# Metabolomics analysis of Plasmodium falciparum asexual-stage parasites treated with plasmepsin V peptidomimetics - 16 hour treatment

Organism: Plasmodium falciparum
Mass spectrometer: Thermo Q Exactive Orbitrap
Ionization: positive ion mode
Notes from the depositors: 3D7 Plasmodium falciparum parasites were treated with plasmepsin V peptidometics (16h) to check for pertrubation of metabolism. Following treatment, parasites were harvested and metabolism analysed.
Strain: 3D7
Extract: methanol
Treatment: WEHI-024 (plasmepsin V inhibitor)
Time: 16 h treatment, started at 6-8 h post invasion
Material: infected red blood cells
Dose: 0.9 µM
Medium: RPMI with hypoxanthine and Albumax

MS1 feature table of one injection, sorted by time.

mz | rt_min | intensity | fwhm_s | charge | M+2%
750.593 | 15.88 | 5.8e4 | 8 | 1 | 52
850.549 | 15.88 | 5.4e4 | 11 | - | -
613.672 | 15.88 | 4.2e4 | 6 | - | -
239.139 | 15.88 | 3.8e4 | 8 | - | -
832.564 | 15.88 | 3.5e4 | 5 | - | -
333.146 | 15.90 | 1.1e5 | 86 | - | -
412.763 | 15.90 | 7.8e4 | 61 | - | -
714.626 | 15.90 | 7.4e4 | 8 | - | -
357.282 | 15.90 | 6.7e4 | 51 | - | -
614.669 | 15.90 | 6.3e4 | 5 | - | -
132.102 | 15.90 | 3.7e4 | 11 | - | -
106.086 | 15.90 | 3.4e4 | 10 | - | -
243.980 | 15.92 | 1.6e5 | 75 | - | -
988.467 | 15.92 | 3.9e4 | 6 | - | -
724.569 | 15.92 | 3.9e4 | 4 | - | -
198.923 | 15.93 | 1.1e5 | 84 | - | -
340.302 | 15.93 | 8.1e4 | 17 | - | -
786.566 | 15.93 | 7.9e4 | 26 | - | -
308.772 | 15.93 | 4.5e4 | 6 | - | -
619.643 | 15.93 | 3.6e4 | 7 | - | -
298.993 | 15.93 | 3.5e4 | 10 | - | -
265.885 | 15.93 | 3.5e4 | 12 | - | -
448.739 | 15.95 | 7.5e4 | 22 | - | -
686.608 | 15.95 | 7.4e4 | 25 | 1 | -
319.072 | 15.95 | 5.3e4 | 13 | - | -
245.978 | 15.95 | 3.6e4 | 9 | - | -
319.160 | 15.96 | 4.7e4 | 9 | - | -
758.569 | 15.96 | 4.0e4 | 7 | - | -
526.374 | 15.96 | 3.6e4 | 16 | - | -
723.579 | 15.96 | 3.3e4 | 13 | - | -
348.784 | 15.98 | 2.3e5 | 15 | - | -
252.805 | 15.98 | 1.0e5 | 30 | - | -
312.827 | 15.98 | 7.3e4 | 12 | - | -
350.783 | 15.98 | 7.1e4 | 17 | - | -
522.672 | 15.98 | 6.4e4 | 17 | - | -
658.604 | 15.98 | 5.3e4 | 10 | - | -
486.695 | 15.98 | 4.5e4 | 14 | - | -
856.531 | 15.98 | 4.5e4 | 6 | - | -
698.545 | 15.98 | 4.2e4 | 7 | - | -
896.482 | 15.98 | 3.9e4 | 5 | - | -
692.585 | 15.98 | 3.9e4 | 8 | - | -
314.805 | 15.98 | 3.8e4 | 26 | - | -
790.556 | 15.98 | 3.6e4 | 7 | - | -
742.565 | 15.98 | 3.5e4 | 5 | - | -
756.576 | 16.00 | 5.9e4 | 10 | - | -
388.739 | 16.00 | 4.8e4 | 17 | - | -
624.623 | 16.00 | 4.7e4 | 6 | - | -
894.497 | 16.00 | 4.7e4 | 8 | - | -
506.783 | 16.00 | 4.0e4 | 8 | - | -
156.102 | 16.00 | 4.0e4 | 5 | - | -
486.719 | 16.00 | 3.8e4 | 11 | - | -
340.718 | 16.00 | 3.6e4 | 18 | - | -
560.628 | 16.00 | 3.4e4 | 5 | - | -
892.507 | 16.00 | 3.3e4 | 7 | - | -
648.653 | 16.00 | 3.3e4 | 9 | - | -
214.850 | 16.01 | 2.1e5 | 17 | - | -
176.893 | 16.01 | 2.0e5 | 14 | - | -
446.761 | 16.01 | 1.8e5 | 11 | - | -
582.694 | 16.01 | 9.0e4 | 8 | - | -
622.633 | 16.01 | 6.5e4 | 13 | - | -
408.806 | 16.01 | 5.8e4 | 10 | - | -
590.638 | 16.01 | 5.0e4 | 10 | - | -
548.697 | 16.01 | 4.8e4 | 12 | - | -
448.763 | 16.01 | 4.4e4 | 5 | - | -
760.543 | 16.01 | 4.2e4 | 10 | - | -
690.599 | 16.01 | 4.1e4 | 9 | - | -
826.530 | 16.01 | 3.6e4 | 7 | - | -
484.717 | 16.03 | 1.6e5 | 13 | - | -
544.739 | 16.03 | 8.9e4 | 9 | - | -
620.649 | 16.03 | 8.2e4 | 11 | 1 | -
272.873 | 16.03 | 8.0e4 | 11 | - | -
722.586 | 16.03 | 5.5e4 | 6 | - | -
588.648 | 16.03 | 5.5e4 | 18 | - | -
424.695 | 16.03 | 5.3e4 | 15 | - | -
860.506 | 16.03 | 4.7e4 | 9 | - | -
718.623 | 16.03 | 4.6e4 | 6 | - | -
660.596 | 16.03 | 4.2e4 | 5 | - | -
340.177 | 16.03 | 4.1e4 | 9 | - | -
796.527 | 16.03 | 3.8e4 | 8 | - | -
680.669 | 16.03 | 3.7e4 | 6 | - | -
584.680 | 16.03 | 3.7e4 | 9 | - | -
823.536 | 16.03 | 3.3e4 | 13 | - | -
131.118 | 16.04 | 4.0e4 | 13 | - | -
858.518 | 16.04 | 3.8e4 | 14 | - | -
290.004 | 16.04 | 3.4e4 | 25 | - | -
960.458 | 16.04 | 3.4e4 | 8 | - | -
312.808 | 16.06 | 1.2e5 | 37 | - | -
688.603 | 16.06 | 6.4e4 | 23 | - | -
924.488 | 16.06 | 4.1e4 | 12 | - | -
1028.431 | 16.06 | 3.3e4 | 8 | - | -
386.740 | 16.08 | 1.4e5 | 18 | - | -
306.774 | 16.08 | 1.1e5 | 57 | - | -
586.652 | 16.08 | 7.7e4 | 22 | 1 | -
104.070 | 16.08 | 7.3e4 | 36 | - | -
822.542 | 16.08 | 5.4e4 | 17 | - | -
352.762 | 16.08 | 4.1e4 | 13 | - | -
447.067 | 16.08 | 4.0e4 | 12 | - | -
674.596 | 16.08 | 3.6e4 | 13 | - | -
227.217 | 16.08 | 3.5e4 | 5 | - | -
755.572 | 16.08 | 3.5e4 | 6 | - | -
824.533 | 16.09 | 6.6e4 | 17 | - | -
724.574 | 16.09 | 4.4e4 | 10 | - | -
298.096 | 16.09 | 3.5e4 | 9 | - | -
213.177 | 16.09 | 3.4e4 | 9 | - | -
302.565 | 16.11 | 4.3e4 | 13 | - | -
700.616 | 16.12 | 4.7e4 | 16 | 1 | -
212.074 | 16.12 | 4.5e4 | 22 | - | -
705.592 | 16.12 | 4.3e4 | 8 | - | -
177.054 | 16.12 | 3.7e4 | 6 | - | -
209.069 | 16.12 | 3.7e4 | 6 | - | -
329.005 | 16.14 | 7.0e4 | 31 | - | -
650.635 | 16.14 | 6.7e4 | 33 | - | -
342.265 | 16.14 | 5.6e4 | 5 | - | -
837.537 | 16.14 | 4.5e4 | 8 | - | -
462.851 | 16.14 | 3.8e4 | 6 | - | -
273.037 | 16.16 | 6.2e4 | 15 | - | -
886.521 | 16.16 | 5.5e4 | 11 | 1 | 78
950.505 | 16.16 | 3.6e4 | 4 | - | -
350.763 | 16.17 | 1.0e5 | 53 | - | -
222.112 | 16.17 | 5.4e4 | 10 | - | -
748.608 | 16.17 | 5.3e4 | 28 | - | -
784.582 | 16.17 | 4.7e4 | 12 | - | -
212.128 | 16.17 | 3.8e4 | 10 | - | -
512.721 | 16.19 | 7.1e4 | 32 | - | -
788.560 | 16.19 | 6.7e4 | 28 | - | -
852.541 | 16.19 | 3.7e4 | 12 | - | -
714.627 | 16.21 | 7.8e4 | 46 | - | -
662.653 | 16.21 | 3.5e4 | 7 | - | -
550.679 | 16.22 | 6.2e4 | 22 | 1 | 64
340.315 | 16.22 | 4.3e4 | 12 | - | -
800.573 | 16.22 | 3.7e4 | 10 | - | -
649.642 | 16.22 | 3.4e4 | 13 | - | -
212.057 | 16.25 | 4.5e4 | 6 | - | -
290.145 | 16.25 | 4.2e4 | 13 | - | -
390.718 | 16.25 | 3.6e4 | 9 | - | -
600.661 | 16.25 | 3.4e4 | 16 | 1 | -
850.545 | 16.27 | 6.4e4 | 41 | 1 | -
227.199 | 16.27 | 4.7e4 | 12 | - | -
332.257 | 16.29 | 3.8e4 | 11 | - | -
438.788 | 16.30 | 9.8e4 | 49 | - | -
453.410 | 16.30 | 5.6e4 | 17 | - | -
782.583 | 16.30 | 4.8e4 | 10 | 1 | -
478.741 | 16.30 | 4.4e4 | 39 | - | -
752.585 | 16.30 | 4.2e4 | 16 | - | -
360.739 | 16.30 | 3.7e4 | 12 | - | -
750.595 | 16.32 | 6.6e4 | 33 | - | -
764.605 | 16.32 | 4.1e4 | 8 | - | -
370.753 | 16.33 | 4.9e4 | 29 | - | -
262.140 | 16.33 | 3.8e4 | 10 | - | -
114.091 | 16.35 | 7.2e4 | 362 | - | -
285.241 | 16.35 | 6.1e4 | 8 | - | -
814.584 | 16.37 | 6.9e4 | 37 | - | -
450.719 | 16.37 | 4.9e4 | 24 | - | -
950.504 | 16.37 | 4.7e4 | 8 | - | -
912.541 | 16.37 | 4.5e4 | 16 | - | -
613.670 | 16.37 | 4.4e4 | 14 | - | -
778.609 | 16.37 | 4.2e4 | 29 | - | -
776.614 | 16.38 | 8.3e4 | 30 | - | -
378.785 | 16.38 | 6.5e4 | 44 | - | -
388.719 | 16.38 | 6.1e4 | 57 | - | -
914.537 | 16.38 | 5.6e4 | 12 | - | -
876.569 | 16.38 | 5.1e4 | 30 | 1 | -
763.606 | 16.38 | 4.5e4 | 9 | - | -
663.649 | 16.38 | 4.3e4 | 11 | - | -
552.671 | 16.38 | 3.9e4 | 7 | - | -
712.631 | 16.40 | 8.9e4 | 48 | 1 | -
614.670 | 16.40 | 6.3e4 | 36 | - | -
514.712 | 16.40 | 4.1e4 | 7 | - | -
746.615 | 16.40 | 3.9e4 | 14 | - | -
651.633 | 16.40 | 3.4e4 | 10 | - | -
638.700 | 16.42 | 1.2e5 | 52 | - | -
476.743 | 16.42 | 8.7e4 | 46 | - | -
812.588 | 16.42 | 8.5e4 | 41 | - | -
838.611 | 16.42 | 6.5e4 | 28 | - | -
193.143 | 16.42 | 4.0e4 | 8 | - | -
309.058 | 16.43 | 1.6e5 | 17 | 1 | -
316.785 | 16.43 | 6.0e4 | 34 | - | -
840.608 | 16.43 | 4.7e4 | 18 | - | -
351.250 | 16.43 | 4.4e4 | 4 | - | -
777.612 | 16.43 | 4.1e4 | 5 | - | -
1014.493 | 16.43 | 3.9e4 | 14 | - | -
695.641 | 16.43 | 3.9e4 | 8 | - | -
176.894 | 16.43 | 3.5e4 | 7 | - | -
646.661 | 16.43 | 3.4e4 | 9 | - | -
172.985 | 16.45 | 1.4e5 | 6 | - | -
212.116 | 16.45 | 4.7e4 | 9 | - | -
340.315 | 16.45 | 4.4e4 | 22 | - | -
732.607 | 16.45 | 3.6e4 | 15 | 1 | -
340.340 | 16.47 | 6.9e4 | 10 | - | -
414.741 | 16.47 | 5.0e4 | 17 | - | -
340.293 | 16.47 | 4.8e4 | 10 | - | -
578.699 | 16.47 | 3.8e4 | 19 | - | -
826.592 | 16.47 | 3.8e4 | 6 | - | -
227.219 | 16.47 | 3.7e4 | 10 | - | -
243.038 | 16.47 | 3.3e4 | 9 | - | -
227.138 | 16.50 | 6.1e4 | 20 | - | -
453.236 | 16.50 | 5.7e4 | 13 | - | -
212.060 | 16.50 | 5.6e4 | 13 | - | -
595.685 | 16.51 | 3.7e4 | 10 | - | -
453.449 | 16.53 | 4.1e4 | 32 | - | -
